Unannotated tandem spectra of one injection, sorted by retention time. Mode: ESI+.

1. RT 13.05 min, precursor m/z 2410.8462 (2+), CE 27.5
strong (>30%): 810.599 627.530 751.528 811.605
medium (5-30%): 833.654 752.531 628.539 774.580 650.587 812.603 4275.187 1598.204 1397.153 944.096 928.744 578.235 474.936 392.176 362.047 395.485

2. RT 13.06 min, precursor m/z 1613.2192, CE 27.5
strong (>30%): 146.982 184.074 627.530 628.537 810.604 751.524 606.559 752.532 629.543
medium (5-30%): 653.552 811.619 659.462 605.546 198.089 836.623 992.721 559.301 381.026 377.240 229.133 190.322 146.991

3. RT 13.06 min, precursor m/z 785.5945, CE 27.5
strong (>30%): 184.074
medium (5-30%): 91.953 86.097
weak (<5%): 185.078 146.983 91.947 602.513 60.081

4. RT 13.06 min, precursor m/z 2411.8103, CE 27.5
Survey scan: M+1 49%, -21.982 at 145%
strong (>30%): 810.600 627.537 751.533 811.614 628.544
medium (5-30%): 605.553 752.539 911.238 184.074 833.662 1312.549 999.495 530.267 354.612

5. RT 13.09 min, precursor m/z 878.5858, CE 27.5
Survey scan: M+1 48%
strong (>30%): 146.982 627.535 751.528
medium (5-30%): 86.097 605.552 810.601
weak (<5%): 467.253 91.949 627.644 81.070 95.086 90.066 188.009 71.073 109.102 97.102 69.070 71.086 83.086 265.254

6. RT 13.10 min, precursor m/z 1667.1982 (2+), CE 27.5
strong (>30%): 810.602 811.604 627.533 751.527
medium (5-30%): 628.538 752.529 605.554 1599.228 606.556
weak (<5%): 467.254 1598.213 812.614 1588.253 604.761 348.227 428.554 751.409 294.466 326.183

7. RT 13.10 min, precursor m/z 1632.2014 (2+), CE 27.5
strong (>30%): 810.601 751.527 627.534 811.606
medium (5-30%): 628.539 605.551 752.525 1598.213
weak (<5%): 1599.247 911.119 606.560 812.611 2026.428 861.886 802.646 392.224 818.579 600.942 275.777 349.723 268.090 257.297

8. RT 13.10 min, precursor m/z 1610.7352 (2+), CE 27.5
strong (>30%): 810.601 627.534 751.528 650.590 811.610 774.585
medium (5-30%): 833.648 752.533 628.538 605.555 775.576 651.595 834.643 802.638 2871.824 1597.234 1495.615 606.556 812.602 958.147 1435.683 913.327

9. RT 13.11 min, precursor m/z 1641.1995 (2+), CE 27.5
strong (>30%): 810.604 627.535 751.524 811.607
medium (5-30%): 628.539 605.551 752.534 2550.816 1771.084 1798.127 1076.743 1489.422 1019.724 642.680 405.005 315.873

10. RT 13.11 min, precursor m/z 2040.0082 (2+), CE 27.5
strong (>30%): 810.600 751.530 811.605 627.533
medium (5-30%): 752.529 628.539 605.555 836.625 653.554 1598.841 3566.307 3209.626 629.537 1265.188 836.859 788.595 301.149

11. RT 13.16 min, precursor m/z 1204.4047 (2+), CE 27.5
strong (>30%): 627.534 810.601 751.527 811.604 628.536 605.551
medium (5-30%): 752.532 606.556 812.607
weak (<5%): 198.089 467.257 629.546 605.642 1119.588 526.328 627.639 859.460 640.685 293.518 352.192 627.459 209.626

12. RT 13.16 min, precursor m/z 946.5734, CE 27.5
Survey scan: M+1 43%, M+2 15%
strong (>30%): 146.982 627.533 751.529 810.606
medium (5-30%): 86.097 605.553 91.950 91.956 517.228 557.958 414.730 168.997

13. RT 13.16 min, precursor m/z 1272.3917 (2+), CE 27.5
strong (>30%): 810.601 627.535 751.528
medium (5-30%): 811.611 605.558 2095.569 628.533 713.855 359.069 363.700 358.617 232.315 203.084 216.347 201.393

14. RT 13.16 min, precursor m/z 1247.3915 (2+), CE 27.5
strong (>30%): 627.533 810.604 751.523 628.540 811.607 1437.900
medium (5-30%): 605.557 1632.325 752.530 1273.126 452.293 300.945 176.748

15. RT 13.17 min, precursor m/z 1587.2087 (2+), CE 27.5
strong (>30%): 810.602 2118.023 801.816 1269.050 627.540 314.151 218.163

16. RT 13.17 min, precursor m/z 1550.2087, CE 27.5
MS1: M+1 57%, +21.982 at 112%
strong (>30%): 184.074
medium (5-30%): 146.982 751.533 690.561 539.793 684.111 337.435 155.647 156.582 154.159 109.364 119.642 134.137

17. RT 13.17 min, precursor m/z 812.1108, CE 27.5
strong (>30%): 184.074
medium (5-30%): 146.982 86.097 628.540 606.557
weak (<5%): 125.000 91.951 752.526 627.531 104.108 87.100 60.081 147.986

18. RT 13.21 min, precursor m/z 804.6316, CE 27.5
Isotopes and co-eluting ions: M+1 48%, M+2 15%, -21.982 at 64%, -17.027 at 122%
strong (>30%): 804.635 184.074
weak (<5%): 91.949 185.078 86.097 91.955 146.982 330.340 150.116 227.937 407.486 58.076

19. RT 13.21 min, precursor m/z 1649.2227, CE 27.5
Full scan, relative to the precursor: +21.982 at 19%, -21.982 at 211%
strong (>30%): 146.982 653.556 677.553 627.534 836.620 1018.705 678.550 810.607 650.592
medium (5-30%): 751.532 646.948 1100.394 264.306 209.804 184.073 161.778 245.243 118.908 237.541 160.141

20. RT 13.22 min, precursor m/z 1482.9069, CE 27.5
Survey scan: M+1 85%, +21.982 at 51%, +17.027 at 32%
strong (>30%): 204.087 262.255 186.077
medium (5-30%): 146.982 144.067 126.056 138.055 184.075 1145.034 168.067 1347.228 604.500 723.204 244.951 103.038

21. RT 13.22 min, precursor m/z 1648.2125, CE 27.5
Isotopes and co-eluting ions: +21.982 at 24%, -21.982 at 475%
strong (>30%): 677.554 627.539 146.982 653.555 810.602 650.596 801.550 605.545 573.451
medium (5-30%): 868.354 427.421 490.831 371.763 184.073 276.882 197.247 220.613 165.488 176.030 141.855 188.514 137.602

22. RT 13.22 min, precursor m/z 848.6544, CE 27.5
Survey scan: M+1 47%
strong (>30%): 184.074
medium (5-30%): 146.982 665.552 86.097 91.950
weak (<5%): 643.563 762.184 60.081 238.885 251.816 122.084

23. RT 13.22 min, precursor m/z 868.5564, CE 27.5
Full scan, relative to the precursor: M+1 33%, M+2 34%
strong (>30%): 146.982 627.533 91.951 86.097 751.526
medium (5-30%): 810.596 605.549 184.074 547.865 464.361 758.529 231.031 774.439 219.059 196.977 170.204

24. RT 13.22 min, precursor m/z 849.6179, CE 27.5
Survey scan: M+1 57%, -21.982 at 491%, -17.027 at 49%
strong (>30%): 184.074 146.982
medium (5-30%): 666.549 185.077 86.097 91.949 91.955 660.920 722.522 358.198 462.403 228.760 294.749 378.312
weak (<5%): 113.122

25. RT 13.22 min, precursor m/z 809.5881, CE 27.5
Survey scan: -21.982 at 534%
strong (>30%): 184.074 146.982 626.591 86.097
medium (5-30%): 750.559 91.949 625.574 185.077 627.526 713.203 282.174 501.900 125.001 103.011

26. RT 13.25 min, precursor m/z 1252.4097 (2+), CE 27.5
strong (>30%): 811.610 810.606 627.538 751.528 653.553 628.543 777.550 836.618 752.544 837.619 1453.026 605.555
medium (5-30%): 523.136 535.050 215.430 203.466

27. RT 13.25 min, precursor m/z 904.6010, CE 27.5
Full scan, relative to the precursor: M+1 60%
strong (>30%): 146.982 653.550 777.542 86.097
medium (5-30%): 631.568 836.616 91.952
weak (<5%): 653.662 109.101 164.993 95.086 493.271 528.536 506.356 318.070 71.086 89.060 86.029 263.994 81.070 123.117

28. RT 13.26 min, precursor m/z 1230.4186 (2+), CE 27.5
strong (>30%): 653.549 836.616 777.541 810.603 627.533 751.533
medium (5-30%): 837.622 654.556 778.543 631.568 811.600 628.541 752.531 605.555 780.454 753.521 650.584 632.572 442.706 456.706 280.208 182.830

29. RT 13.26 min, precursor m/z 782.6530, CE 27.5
strong (>30%): 184.074
medium (5-30%): 146.982 264.270 91.953 599.499 86.097 236.238 577.522
weak (<5%): 184.049 723.519 650.841 696.471 282.279 392.092 239.236 185.077 125.000 551.107 142.182

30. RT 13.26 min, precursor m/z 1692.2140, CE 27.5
strong (>30%): 146.982 653.552 627.538 628.538 836.622 777.540 751.527 810.607 752.527 654.558 778.542 467.610
medium (5-30%): 447.334 460.974 192.344 188.645 120.876 153.112 131.218

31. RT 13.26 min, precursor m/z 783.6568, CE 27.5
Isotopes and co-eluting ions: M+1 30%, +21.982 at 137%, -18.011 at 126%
strong (>30%): 184.074
medium (5-30%): 146.982 91.950 185.077 86.097 264.270 600.504 236.238 265.272
weak (<5%): 462.094 534.567

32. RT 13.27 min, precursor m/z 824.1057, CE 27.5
strong (>30%): 184.074
medium (5-30%): 185.077
weak (<5%): 86.097 91.949 146.983 60.081 104.107

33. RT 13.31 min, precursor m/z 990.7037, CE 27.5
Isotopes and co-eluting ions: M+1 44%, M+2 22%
strong (>30%): 197.081
medium (5-30%): 91.951 146.982 883.841 858.224 135.118 88.025 130.828 83.980

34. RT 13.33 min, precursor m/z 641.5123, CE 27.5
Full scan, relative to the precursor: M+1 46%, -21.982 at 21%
strong (>30%): 641.516 91.949 91.954
medium (5-30%): 57.070 177.921 260.885 551.328 487.430 212.255 389.346 95.938 71.086 54.973

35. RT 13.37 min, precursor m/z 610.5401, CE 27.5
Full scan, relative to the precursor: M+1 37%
strong (>30%): 610.542
weak (<5%): 91.954 91.949 346.335 299.257 368.319 431.213 554.998 154.055 218.768 95.107 64.051 57.070 52.924

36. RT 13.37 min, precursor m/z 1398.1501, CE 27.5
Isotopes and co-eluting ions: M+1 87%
strong (>30%): 146.982 627.535 751.527 810.602 605.552
medium (5-30%): 467.254 751.401 1129.011
weak (<5%): 606.549 216.225 339.411 622.693 286.990 207.133

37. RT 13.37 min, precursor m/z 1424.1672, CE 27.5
strong (>30%): 146.982 653.550 654.551
medium (5-30%): 777.539 778.546 837.609 631.566 632.567 836.607 653.448 1145.391 606.337 613.759 499.828 369.124
weak (<5%): 147.986 130.013 99.117

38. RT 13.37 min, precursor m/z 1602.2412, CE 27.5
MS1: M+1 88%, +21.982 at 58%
strong (>30%): 184.074
weak (<5%): 1576.913 1538.138 1404.126 523.529 454.189 125.000 204.378 142.990 132.266

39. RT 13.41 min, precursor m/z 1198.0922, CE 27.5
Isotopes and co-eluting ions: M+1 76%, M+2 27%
strong (>30%): 610.542
medium (5-30%): 91.952
weak (<5%): 611.539 609.535 146.982 913.323

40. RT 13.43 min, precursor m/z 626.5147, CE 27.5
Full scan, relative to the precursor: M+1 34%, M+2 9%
strong (>30%): 91.952 60.045 282.280
medium (5-30%): 77.080 133.930 146.109

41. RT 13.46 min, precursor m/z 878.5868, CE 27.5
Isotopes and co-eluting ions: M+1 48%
strong (>30%): 146.982 627.535 751.527 86.097 605.552
medium (5-30%): 810.601
weak (<5%): 91.949 467.252 91.955 164.992 309.761 193.073 440.687 97.898 71.086

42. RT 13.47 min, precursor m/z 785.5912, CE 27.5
strong (>30%): 184.074
weak (<5%): 86.097 125.000 60.081

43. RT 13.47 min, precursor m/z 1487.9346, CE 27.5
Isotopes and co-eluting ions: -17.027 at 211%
strong (>30%): 204.087 264.270
medium (5-30%): 186.077 1155.091 980.442 1115.232 1116.881 190.821 400.899 215.056

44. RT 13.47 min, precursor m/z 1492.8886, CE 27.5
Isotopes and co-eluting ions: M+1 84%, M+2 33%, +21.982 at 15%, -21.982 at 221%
strong (>30%): 1185.797
medium (5-30%): 982.701 792.305 398.462 862.007 683.496 444.492 224.810 714.665 378.814 171.158 200.127

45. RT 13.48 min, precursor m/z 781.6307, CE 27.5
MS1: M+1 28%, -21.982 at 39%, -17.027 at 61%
strong (>30%): 184.074
medium (5-30%): 91.953 146.983 86.097 185.077
weak (<5%): 466.946 611.299 64.986

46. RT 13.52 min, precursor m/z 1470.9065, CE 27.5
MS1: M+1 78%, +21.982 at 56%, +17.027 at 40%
strong (>30%): 204.088 264.269 186.077 144.065
medium (5-30%): 126.055 138.055 903.376 507.614 167.035 287.990 506.684 601.424

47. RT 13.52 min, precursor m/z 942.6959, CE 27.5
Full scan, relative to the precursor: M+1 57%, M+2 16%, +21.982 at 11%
strong (>30%): 91.952 361.276 219.175
medium (5-30%): 119.086 364.263 121.101

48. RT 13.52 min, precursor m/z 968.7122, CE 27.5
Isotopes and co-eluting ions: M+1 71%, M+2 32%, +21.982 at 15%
strong (>30%): 91.951 361.274 219.175 390.278 941.191 95.086 357.118 309.278 346.016 246.296 81.071 488.532 392.153
medium (5-30%): 151.821

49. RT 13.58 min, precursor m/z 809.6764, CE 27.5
strong (>30%): 146.982 184.074 91.949 86.097
medium (5-30%): 626.591 263.258 262.254 264.270 626.506 185.078 294.971 787.046 649.392 223.749

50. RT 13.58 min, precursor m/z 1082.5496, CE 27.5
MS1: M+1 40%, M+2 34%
strong (>30%): 91.949 810.597 146.983 627.535
medium (5-30%): 335.074 450.382 991.931 598.373 460.853 238.814 251.189 233.851 111.117

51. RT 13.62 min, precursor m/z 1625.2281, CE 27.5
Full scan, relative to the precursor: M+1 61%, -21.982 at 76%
strong (>30%): 146.982 836.613 654.548 653.552 184.074 469.599 649.656 199.001 190.810
medium (5-30%): 184.278 187.390 123.208 147.590

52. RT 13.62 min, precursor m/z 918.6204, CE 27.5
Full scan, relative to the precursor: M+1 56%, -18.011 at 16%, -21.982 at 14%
strong (>30%): 146.982 653.548 91.954 86.097
medium (5-30%): 836.617 361.775 269.793 777.540 227.771 631.573 109.959 70.957 103.085

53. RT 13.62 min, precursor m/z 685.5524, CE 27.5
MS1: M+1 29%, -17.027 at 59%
strong (>30%): 91.951
medium (5-30%): 516.840 73.000 148.894 457.443 318.278 68.974 114.155 59.005

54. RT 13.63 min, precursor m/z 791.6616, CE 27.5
strong (>30%): 184.074 185.078
medium (5-30%): 186.078 262.254 263.257 264.269 86.097
weak (<5%): 265.272 91.951 187.082 251.256 184.872 250.252 147.058 187.106 75.006 100.962 58.066 60.081

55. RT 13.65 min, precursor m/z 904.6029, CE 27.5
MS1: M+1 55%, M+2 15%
strong (>30%): 146.982 653.549 777.543 86.097
medium (5-30%): 836.616 631.569 91.951
weak (<5%): 465.238 95.086 653.662 226.248 71.073 92.957 535.683 188.009 365.377 81.070 104.118 97.102 653.637

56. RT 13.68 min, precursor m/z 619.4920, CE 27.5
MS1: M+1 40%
strong (>30%): 91.952 619.492 397.330
medium (5-30%): 579.455 339.866 336.253 272.082 122.975 84.056 197.182 148.857 128.877

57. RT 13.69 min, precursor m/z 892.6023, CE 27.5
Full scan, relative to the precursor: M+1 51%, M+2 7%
strong (>30%): 91.950 146.982 641.548 86.097
medium (5-30%): 765.537 824.583 619.568 627.539 184.074 511.419 68.942

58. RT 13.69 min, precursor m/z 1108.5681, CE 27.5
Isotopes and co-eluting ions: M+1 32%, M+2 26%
strong (>30%): 653.547 146.982 836.609 91.950 777.541 86.097 631.566
medium (5-30%): 856.895 91.955 268.950 494.903 363.116 104.862 103.080

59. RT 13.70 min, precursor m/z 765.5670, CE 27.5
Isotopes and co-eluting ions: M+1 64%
strong (>30%): 91.953 203.119 235.090 709.498 236.098 120.081 510.786 318.133
medium (5-30%): 210.256 224.250

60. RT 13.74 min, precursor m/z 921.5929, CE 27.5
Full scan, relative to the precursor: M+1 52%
strong (>30%): 146.982 653.552 670.616 91.950 86.097 836.609
medium (5-30%): 794.604 631.568 777.541 70.960 242.075 141.971 273.926

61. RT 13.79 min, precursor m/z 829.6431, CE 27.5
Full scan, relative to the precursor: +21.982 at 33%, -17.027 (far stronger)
strong (>30%): 184.074
medium (5-30%): 185.077 91.950 86.097
weak (<5%): 538.422 318.801 411.136 266.779 362.906 87.034

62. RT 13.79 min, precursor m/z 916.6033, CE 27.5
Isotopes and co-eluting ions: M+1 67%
strong (>30%): 665.549 91.953 184.074 146.982 86.097
medium (5-30%): 91.948 648.157 669.037 257.730 108.925 189.231 233.139 512.762 81.050

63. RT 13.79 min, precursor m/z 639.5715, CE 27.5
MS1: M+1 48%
strong (>30%): 71.086 85.101 91.954 57.070 184.074 406.073 447.229 255.955 210.803

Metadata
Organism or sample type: Mus musculus
Acquired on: Thermo Q Exactive Orbitrap
Study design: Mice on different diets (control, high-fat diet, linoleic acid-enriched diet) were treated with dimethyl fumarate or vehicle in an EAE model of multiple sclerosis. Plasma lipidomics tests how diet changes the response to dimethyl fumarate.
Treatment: vehicle
Material: blood plasma
Medium: linoleic acid-enriched diet
Run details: chromatography: Reversed phase; Thermo Acclaim C30 (150 x 2.1mm,3um); diet: LA
Dataset: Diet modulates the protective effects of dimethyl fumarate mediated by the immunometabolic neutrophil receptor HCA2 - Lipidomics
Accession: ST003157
